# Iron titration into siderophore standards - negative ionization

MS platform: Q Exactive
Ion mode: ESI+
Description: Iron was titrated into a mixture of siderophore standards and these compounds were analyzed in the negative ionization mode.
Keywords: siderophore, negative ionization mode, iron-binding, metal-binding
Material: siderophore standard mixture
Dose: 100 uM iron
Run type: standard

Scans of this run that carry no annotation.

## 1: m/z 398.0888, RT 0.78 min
[398.088, 100] | [301.035, 15] | [199.017, 13] | [312.225, 7] | [157.990, 6] | [283.026, 6] | [312.263, 5] | [312.179, 5] | [224.996, 4] | [78.057, 4] | [112.076, 4] | [266.059, 4] | [78.062, 4] | [185.000, 4] | [312.292, 4] | [182.014, 4] | [78.070, 3] | [201.033, 3] | [241.014, 3] | [313.036, 3] | [198.010, 3] | [216.018, 3] | [166.990, 3] | [78.052, 3] | [157.006, 3] | [78.043, 3] | [78.066, 2] | [268.039, 2]

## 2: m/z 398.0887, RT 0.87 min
[398.089, 100] | [301.035, 15] | [199.017, 14] | [241.015, 5] | [312.244, 5] | [185.002, 5] | [312.202, 5] | [313.037, 5] | [157.990, 4] | [283.026, 4] | [166.990, 4] | [182.014, 4] | [312.275, 4] | [224.996, 4] | [78.066, 4] | [265.016, 3] | [201.031, 3] | [337.061, 3] | [309.042, 3] | [143.974, 3] | [78.062, 3] | [184.006, 3] | [333.026, 3] | [78.056, 2] | [210.010, 2] | [338.063, 2] | [214.004, 2] | [291.030, 2] | [284.070, 2] | [327.050, 2] | [225.033, 2] | [112.076, 2] | [116.010, 2] | [252.044, 2] | [312.128, 2] | [99.948, 2]

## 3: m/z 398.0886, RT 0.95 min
[398.088, 100] | [199.017, 14] | [301.036, 13] | [312.191, 7] | [312.237, 6] | [309.039, 6] | [216.020, 6] | [283.025, 6] | [312.268, 5] | [157.990, 5] | [166.990, 5] | [333.025, 5] | [182.013, 4] | [266.058, 4] | [210.009, 4] | [356.077, 4] | [313.035, 4] | [201.032, 4] | [241.014, 4] | [185.001, 4] | [224.995, 3] | [78.064, 3] | [78.048, 3] | [291.029, 3] | [99.949, 3] | [78.060, 3] | [78.054, 3] | [211.016, 3] | [78.042, 2] | [113.978, 2] | [209.811, 2] | [135.940, 2] | [197.002, 2]

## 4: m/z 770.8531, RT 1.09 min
[226.952, 100] | [158.964, 50] | [90.977, 37] | [362.926, 18] | [430.914, 12] | [294.941, 2] | [362.967, 2] | [88.053, 1] | [300.777, 1] | [588.428, 1] | [309.838, 1]

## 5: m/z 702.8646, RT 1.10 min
[226.952, 100] | [158.964, 50] | [90.977, 38] | [362.926, 19] | [430.914, 6] | [294.939, 5]

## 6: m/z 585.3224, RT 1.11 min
[585.319, 100] | [385.203, 12] | [467.208, 11] | [368.177, 8] | [439.214, 8] | [425.199, 5] | [90.977, 4] | [568.293, 3] | [567.307, 3] | [241.114, 2] | [226.952, 2] | [285.103, 2] | [84.081, 2] | [303.114, 2] | [367.193, 2] | [549.298, 1] | [158.965, 1] | [443.212, 1] | [468.279, 1] | [386.185, 1] | [532.273, 1] | [550.287, 1] | [449.200, 1] | [255.096, 1] | [82.966, 1] | [192.036, 1] | [108.888, 1]

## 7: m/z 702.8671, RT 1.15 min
[226.952, 100] | [158.964, 46] | [90.977, 38] | [362.927, 22] | [430.914, 7] | [294.939, 4] | [312.295, 3] | [312.326, 3] | [78.079, 3] | [78.083, 2] | [261.059, 1] | [141.901, 1] | [601.451, 1] | [86.882, 1] | [572.560, 1] | [635.921, 1] | [78.075, 1] | [362.968, 1]

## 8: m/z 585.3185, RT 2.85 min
[585.319, 100] | [385.203, 13] | [368.175, 11] | [467.212, 7] | [425.200, 6] | [439.214, 6] | [312.375, 4] | [312.341, 3] | [568.295, 3] | [78.095, 3] | [78.091, 2] | [550.282, 2] | [449.192, 2] | [211.105, 2] | [161.988, 2] | [148.077, 2] | [97.890, 2] | [102.126, 1]

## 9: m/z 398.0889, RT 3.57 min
[398.089, 100] | [199.017, 19] | [301.035, 16] | [283.026, 8] | [157.990, 5] | [309.040, 5] | [313.037, 4] | [241.015, 4] | [216.020, 4] | [333.026, 4] | [166.990, 4] | [182.014, 4] | [185.001, 4] | [210.009, 4] | [224.996, 3] | [291.030, 3] | [131.974, 3] | [112.076, 3] | [265.014, 2] | [266.059, 2] | [197.001, 2] | [255.030, 2] | [278.022, 2] | [224.011, 2] | [315.015, 2] | [78.112, 2] | [329.066, 2] | [202.017, 2] | [78.102, 2] | [215.048, 2] | [141.995, 2] | [197.038, 2] | [184.006, 2] | [143.974, 2] | [184.030, 2] | [337.062, 2]

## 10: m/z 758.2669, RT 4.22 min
[741.237, 100] | [569.153, 13] | [398.089, 12] | [370.095, 10] | [713.241, 8] | [455.110, 8] | [741.114, 8] | [201.033, 6] | [244.864, 6] | [541.154, 6] | [519.300, 5] | [400.801, 5] | [156.195, 4] | [410.149, 4] | [111.145, 4]

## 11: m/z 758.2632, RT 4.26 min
[741.237, 100] | [569.151, 19] | [398.089, 13] | [370.094, 9] | [541.163, 8] | [199.016, 6] | [661.296, 6] | [368.081, 6] | [173.785, 6] | [729.473, 6] | [278.009, 5] | [201.034, 5] | [207.257, 5] | [299.751, 5] | [536.153, 5] | [91.952, 5]

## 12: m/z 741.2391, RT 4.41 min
[741.238, 100] | [569.151, 29] | [398.089, 25] | [541.161, 16] | [370.092, 16] | [455.111, 14] | [713.242, 12] | [199.018, 10] | [201.033, 10] | [268.038, 8] | [238.028, 8] | [512.135, 7] | [112.077, 7] | [168.103, 7] | [183.023, 6] | [226.028, 6] | [397.068, 5] | [586.181, 5] | [341.055, 5] | [281.034, 5] | [380.069, 5] | [256.039, 5] | [427.116, 4] | [266.023, 4] | [100.040, 4] | [407.027, 4] | [369.075, 4] | [723.225, 4] | [225.033, 4] | [278.058, 4] | [224.012, 4] | [227.012, 3] | [582.183, 3] | [294.058, 3] | [282.014, 3] | [366.149, 3]

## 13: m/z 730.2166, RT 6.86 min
[730.217, 100] | [577.174, 10] | [594.203, 10] | [511.164, 10] | [141.102, 10] | [493.154, 7] | [137.023, 7] | [79.064, 6] | [113.071, 5] | [225.142, 5] | [277.118, 4]

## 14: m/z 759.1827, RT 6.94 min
[759.183, 100] | [623.167, 76] | [405.123, 41] | [404.114, 24] | [348.064, 23] | [540.131, 9] | [361.098, 8] | [347.057, 8] | [365.067, 8] | [194.081, 6] | [137.023, 5] | [308.010, 5] | [321.078, 4] | [431.099, 4] | [471.130, 4] | [141.103, 3] | [568.128, 3] | [403.107, 3] | [330.055, 3] | [374.081, 3] | [291.007, 3] | [522.120, 3] | [443.102, 3] | [488.151, 2] | [432.104, 2] | [322.085, 2] | [605.157, 2] | [204.078, 2] | [346.050, 2] | [387.077, 2] | [606.142, 2] | [470.125, 2] | [483.073, 2] | [334.083, 2] | [320.068, 2] | [487.148, 2]

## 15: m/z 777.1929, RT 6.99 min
[597.152, 100] | [540.131, 36] | [462.143, 33] | [641.179, 24] | [405.122, 24] | [777.199, 18] | [404.115, 18] | [733.169, 17] | [461.138, 15] | [379.109, 15] | [460.133, 8] | [374.083, 8] | [488.122, 8] | [322.087, 8] | [321.081, 7] | [444.110, 7] | [575.567, 7] | [492.431, 6] | [538.362, 6] | [353.375, 6] | [77.871, 6] | [508.430, 6] | [378.099, 6]

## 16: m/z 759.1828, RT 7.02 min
[759.184, 100] | [623.168, 73] | [405.122, 44] | [404.114, 26] | [348.065, 25] | [540.132, 10] | [361.098, 9] | [347.057, 8] | [365.067, 8] | [194.081, 6] | [137.023, 5] | [308.010, 5] | [431.103, 5] | [330.054, 4] | [321.078, 4] | [488.156, 4] | [579.140, 3] | [568.123, 3] | [141.102, 3] | [432.105, 3] | [322.086, 3] | [471.132, 3] | [470.127, 3] | [346.049, 3] | [320.070, 3] | [204.081, 2] | [522.123, 2] | [387.077, 2] | [291.008, 2] | [403.109, 2] | [443.107, 2] | [318.028, 2] | [325.950, 2] | [374.081, 2] | [348.104, 2] | [624.171, 2]

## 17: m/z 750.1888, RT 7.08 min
[750.189, 100] | [513.125, 67] | [531.136, 36] | [495.113, 5] | [458.085, 3] | [456.068, 3] | [557.115, 2] | [96.081, 2] | [141.103, 2] | [487.109, 2] | [514.114, 2] | [578.151, 2] | [395.122, 2] | [446.087, 2] | [667.152, 2] | [549.147, 2] | [597.145, 2] | [455.083, 2] | [430.091, 2] | [614.176, 2] | [596.163, 2] | [496.100, 2] | [622.143, 1] | [532.124, 1] | [476.092, 1] | [457.048, 1] | [194.081, 1] | [137.024, 1] | [227.194, 1]

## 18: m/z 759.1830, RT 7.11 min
[759.184, 100] | [623.167, 66] | [405.123, 37] | [348.064, 24] | [404.114, 23] | [361.098, 11] | [540.133, 10] | [347.056, 7] | [194.082, 6] | [330.055, 6] | [374.082, 5] | [443.099, 5] | [365.066, 5] | [487.155, 4] | [605.160, 4] | [137.024, 4] | [550.114, 3] | [204.081, 3] | [345.138, 3] | [470.130, 3] | [340.941, 3] | [308.009, 3] | [431.101, 3] | [109.898, 3] | [405.328, 3] | [220.910, 3] | [78.952, 2]

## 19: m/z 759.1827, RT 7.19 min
[759.183, 100] | [623.169, 86] | [405.124, 46] | [404.116, 23] | [348.064, 20] | [361.094, 13] | [365.067, 12] | [540.129, 12] | [347.056, 9] | [137.024, 9] | [308.010, 8] | [194.082, 7] | [311.354, 5] | [291.005, 5] | [208.252, 5] | [330.351, 5] | [548.245, 5] | [78.918, 4] | [230.780, 4] | [81.874, 4]

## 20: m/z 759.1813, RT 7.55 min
[759.183, 100] | [623.167, 76] | [405.123, 45] | [348.064, 26] | [404.114, 24] | [540.129, 9] | [361.098, 9] | [137.023, 7] | [194.082, 7] | [347.058, 6] | [365.068, 6] | [605.157, 5] | [568.123, 5] | [522.121, 4] | [471.134, 4] | [470.126, 4] | [432.108, 4] | [141.102, 4] | [374.083, 4] | [431.098, 4] | [330.055, 4] | [387.076, 4] | [606.141, 3] | [308.010, 3] | [321.081, 3] | [291.008, 3] | [579.143, 2] | [488.161, 2] | [192.068, 2] | [319.064, 2] | [349.058, 2] | [388.077, 2] | [277.027, 2] | [348.103, 2] | [389.091, 2] | [360.068, 1]

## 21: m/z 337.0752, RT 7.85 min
[337.075, 100] | [84.081, 4] | [259.311, 2] | [316.951, 2] | [308.898, 2] | [183.010, 2]

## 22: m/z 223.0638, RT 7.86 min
[223.064, 100] | [149.023, 11] | [209.012, 11] | [112.967, 10] | [140.962, 9] | [147.117, 7] | [199.997, 7] | [207.032, 7] | [158.973, 7] | [107.087, 7] | [176.981, 6] | [109.102, 5] | [146.924, 4] | [187.149, 4] | [83.050, 4]

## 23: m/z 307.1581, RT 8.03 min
[229.002, 100] | [214.986, 45] | [307.158, 44] | [257.033, 25] | [219.989, 22] | [247.012, 20] | [239.059, 18] | [255.053, 17] | [213.007, 17] | [230.981, 16] | [241.038, 14] | [197.011, 12] | [232.997, 11] | [225.043, 10] | [248.992, 10] | [261.016, 9] | [198.991, 9] | [283.086, 8] | [267.090, 7] | [203.027, 7] | [95.086, 4] | [275.043, 4] | [81.071, 4] | [80.949, 3] | [239.026, 3] | [136.156, 3] | [174.071, 3] | [78.053, 2]

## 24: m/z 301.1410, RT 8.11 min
[301.141, 100] | [102.092, 10] | [84.082, 9] | [201.124, 8] | [165.102, 5] | [129.067, 5]

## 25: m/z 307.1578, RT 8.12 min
[229.002, 100] | [214.986, 46] | [307.158, 42] | [257.033, 31] | [213.007, 21] | [255.054, 17] | [241.037, 17] | [247.012, 15] | [219.988, 15] | [230.982, 13] | [239.059, 12] | [232.998, 12] | [225.043, 10] | [283.085, 9] | [267.090, 8] | [261.017, 8] | [197.012, 7] | [203.028, 7] | [198.991, 7] | [248.992, 6] | [80.948, 5] | [210.991, 4] | [289.216, 3] | [149.024, 3] | [229.851, 3] | [114.853, 3] | [264.813, 3] | [217.001, 2]

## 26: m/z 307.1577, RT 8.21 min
[229.002, 100] | [307.157, 42] | [214.986, 40] | [257.033, 27] | [255.054, 23] | [213.006, 19] | [247.013, 15] | [239.059, 15] | [230.981, 13] | [241.038, 12] | [219.989, 12] | [232.997, 11] | [197.013, 9] | [225.044, 8] | [198.992, 7] | [248.992, 7] | [283.087, 7] | [261.018, 6] | [267.092, 6] | [275.043, 5] | [203.028, 4] | [80.949, 3] | [111.073, 3] | [196.996, 2] | [196.976, 2] | [90.883, 2]

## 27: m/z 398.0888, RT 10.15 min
[398.089, 100] | [199.018, 14] | [301.037, 14] | [312.350, 9] | [78.105, 6] | [309.039, 6] | [283.025, 5] | [333.024, 5] | [78.090, 5] | [313.037, 5] | [157.991, 5] | [78.101, 5] | [185.002, 4] | [241.015, 4] | [338.069, 3] | [174.852, 3] | [78.083, 3] | [394.268, 3] | [266.024, 3] | [214.003, 3] | [210.010, 3] | [141.995, 3]
